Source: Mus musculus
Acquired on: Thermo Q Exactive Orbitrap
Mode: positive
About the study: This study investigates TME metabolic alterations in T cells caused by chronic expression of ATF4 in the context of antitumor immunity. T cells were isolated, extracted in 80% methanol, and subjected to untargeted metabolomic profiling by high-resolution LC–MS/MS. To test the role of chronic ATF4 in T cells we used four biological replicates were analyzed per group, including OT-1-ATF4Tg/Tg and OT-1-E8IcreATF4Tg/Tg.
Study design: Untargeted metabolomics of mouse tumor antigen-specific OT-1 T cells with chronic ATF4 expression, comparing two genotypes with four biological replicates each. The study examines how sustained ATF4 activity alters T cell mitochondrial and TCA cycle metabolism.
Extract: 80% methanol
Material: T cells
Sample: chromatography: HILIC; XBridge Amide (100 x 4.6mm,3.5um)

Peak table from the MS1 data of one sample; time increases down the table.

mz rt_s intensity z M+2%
146.1719 1445 8.2e4 - -
132.0975 1446 3.0e4 - -
146.1595 1457 7.7e4 - -
132.0967 1457 4.0e4 - -
230.1858 1461 1.8e4 - -
146.1592 1463 6.4e4 - -
192.1380 1467 2.0e4 - -
144.0477 1472 9.6e4 - -
164.1069 1472 2.4e4 - -
179.1541 1476 2.4e5 - -
228.1954 1476 1.7e5 - -
165.1385 1476 1.3e5 1 -
444.3313 1476 1.1e5 1 -
400.3049 1476 1.1e5 1 -
488.3575 1476 8.8e4 - -
230.2474 1476 8.2e4 - -
193.1697 1476 8.1e4 - -
532.3839 1476 6.0e4 1 -
140.1068 1476 5.8e4 - -
286.2483 1476 5.4e4 - -
195.1853 1476 4.9e4 - -
394.3518 1476 4.8e4 - -
290.2683 1476 4.8e4 - -
266.1514 1476 4.7e4 - -
196.1329 1476 4.3e4 - -
350.3256 1476 3.9e4 - -
154.1223 1476 3.8e4 - -
364.3414 1476 3.4e4 - -
209.2009 1476 3.1e4 - -
213.1382 1476 3.0e4 - -
408.3676 1476 3.0e4 - -
258.2787 1476 2.9e4 - -
380.3362 1476 2.8e4 - -
250.1773 1476 2.8e4 - -
272.2580 1476 2.7e4 - -
399.2496 1476 2.4e4 - -
273.2533 1476 2.3e4 - -
199.1227 1476 2.2e4 - -
168.1380 1476 2.1e4 - -
512.4149 1476 2.1e4 - -
227.1537 1476 2.0e4 - -
438.3783 1477 3.9e4 - -
94.0651 1477 3.9e4 - -
170.1173 1477 3.5e4 - -
482.4045 1477 3.1e4 - -
336.3102 1477 3.1e4 - -
356.2789 1477 2.6e4 - -
184.1330 1477 2.4e4 - -
154.1588 1477 2.3e4 - -
468.3887 1477 2.2e4 - -
526.4302 1477 2.0e4 - -
193.1333 1479 6.0e4 - -
237.1958 1479 4.3e4 - -
167.1541 1479 4.2e4 - -
181.1697 1479 3.5e4 - -
135.0915 1479 2.9e4 - -
188.1180 1479 2.3e4 - -
197.1105 1479 2.0e4 - -
203.1176 1479 1.9e4 - -
137.1072 1481 3.7e5 1 -
109.0760 1481 3.1e5 - -
123.0916 1481 2.9e5 - -
151.1228 1481 2.4e5 1 -
156.0806 1481 1.5e5 1 -
152.1432 1481 1.4e5 1 -
180.1129 1481 1.1e5 - -
195.1490 1481 9.4e4 - -
105.0698 1481 7.9e4 - -
163.0864 1481 7.7e4 - -
161.1071 1481 6.5e4 - -
207.1853 1481 4.3e4 - -
175.0864 1481 4.3e4 - -
136.1120 1481 3.8e4 - -
175.1228 1481 3.4e4 - -
138.1276 1481 3.0e4 - -
83.0496 1481 2.5e4 - -
194.1649 1481 2.4e4 - -
198.1486 1481 2.4e4 - -
223.1800 1481 2.3e4 - -
274.2736 1483 2.1e5 1 -
246.2424 1483 1.4e5 1 -
144.0806 1483 1.3e5 1 -
201.1384 1483 1.3e5 - -
159.0915 1483 9.0e4 - -
170.0962 1483 5.2e4 - -
130.0651 1483 5.1e4 - -
187.1226 1483 5.0e4 - -
189.1020 1483 4.7e4 - -
163.1227 1483 4.6e4 - -
160.0866 1483 4.6e4 - -
161.0707 1483 3.9e4 - -
424.3624 1483 3.8e4 - -
108.0807 1483 3.7e4 - -
489.3611 1483 3.4e4 - -
130.1055 1483 3.2e4 - -
173.1071 1483 2.7e4 - -
166.1224 1483 2.5e4 - -
286.2371 1483 1.8e4 - -
140.1432 1483 1.8e4 - -
145.0759 1485 9.6e4 - -
147.0915 1485 5.4e4 - -
152.1068 1485 3.4e4 - -
149.1071 1485 3.0e4 - -
197.1646 1485 3.0e4 - -
198.1275 1485 2.5e4 - -
119.0603 1485 2.4e4 - -
209.1646 1485 2.1e4 - -
232.1119 1485 1.8e4 - -
133.0759 1487 9.2e4 - -
106.0684 1487 8.5e4 - -
146.0961 1487 5.2e4 - -
148.1159 1487 2.0e4 - -
139.1228 1488 5.3e5 1 -
188.2006 1488 1.7e5 - -
218.2111 1488 1.6e5 1 -
153.1384 1488 1.5e5 1 -
130.1225 1488 7.1e4 - -
144.1381 1488 4.7e4 - -
140.0704 1488 3.4e4 - -
207.1125 1488 3.3e4 - -
680.4778 1488 2.8e4 - -
132.1210 1488 2.2e4 - -
201.1018 1488 2.1e4 - -
135.0551 1488 2.0e4 - -
452.3936 1488 2.0e4 - -
173.1283 1490 1.2e5 - -
71.0240 1490 3.9e4 - -
164.1181 1490 2.1e4 - -
83.0577 1492 1.9e5 - -
83.0514 1492 8.4e4 - -
124.0757 1492 7.5e4 - -
121.0759 1492 3.2e4 - -
100.1120 1494 3.8e5 - -
87.0916 1494 4.7e4 - -
102.0549 1495 3.9e5 1 -
60.0810 1495 6.2e4 - -
83.0690 1495 4.9e4 - -
92.0980 1495 2.1e4 - -
189.2039 1495 2.1e4 - -
207.1588 1495 2.0e4 - -
224.1853 1497 4.5e4 - -
180.1209 1497 2.6e4 - -
85.0839 1499 5.5e4 - -
421.3165 1501 5.2e5 1 -
407.3009 1501 2.0e5 1 -
449.3479 1501 1.4e5 - -
768.5352 1501 1.3e5 - -
434.3116 1501 5.2e4 - -
83.0576 1502 2.6e5 - -
110.0600 1502 1.8e5 1 -
77.0709 1502 7.0e4 - -
156.1381 1502 6.9e4 - -
83.0517 1502 6.7e4 - -
83.0690 1502 6.3e4 - -
144.9820 1502 4.5e4 - -
166.1050 1502 3.5e4 - -
132.0971 1502 3.5e4 - -
73.0760 1502 2.5e4 - -
146.9801 1502 2.2e4 - -
174.1316 1502 1.9e4 - -
100.1120 1502 4.5e5 1 -
84.0573 1502 2.5e5 - -
141.1384 1502 2.7e4 - -
238.0988 1502 2.6e4 - -
423.3226 1502 2.4e4 - -
131.1289 1502 2.3e4 - -
75.0935 1502 2.1e4 - -
126.1106 1502 2.0e4 - -
114.1276 1503 9.2e4 - -
154.1053 1504 2.1e4 - -
214.2526 1504 2.0e4 - -
769.5373 1504 5.9e4 - -
155.1540 1504 5.9e4 - -
395.2917 1504 5.6e4 - -
190.9570 1505 2.0e4 - -
190.1434 1505 2.0e4 - -
98.0793 1505 2.0e4 - -
83.0692 1505 5.6e4 - -
188.9573 1506 2.1e4 - -
100.1119 1508 4.9e5 - -
192.1592 1508 4.7e4 - -
118.1225 1508 3.0e5 1 -
75.0998 1508 1.8e5 - -
376.2579 1508 1.4e5 - -
91.0946 1509 5.1e4 - -
240.1800 1510 5.8e4 - -
132.0968 1510 3.2e4 - -
169.1333 1511 9.5e4 1 -
552.6073 1511 6.8e4 1 -
226.1642 1511 5.1e4 - -
104.9922 1514 2.5e4 - -
140.0702 1515 2.7e4 - -
421.3163 1516 3.8e5 1 -
376.2579 1516 3.4e5 1 -
768.5348 1516 2.1e5 1 11
407.3007 1516 1.5e5 - -
449.3478 1516 1.3e5 1 -
404.2057 1516 7.2e4 - -
432.2370 1516 6.4e4 - -
434.3115 1516 2.9e4 - -
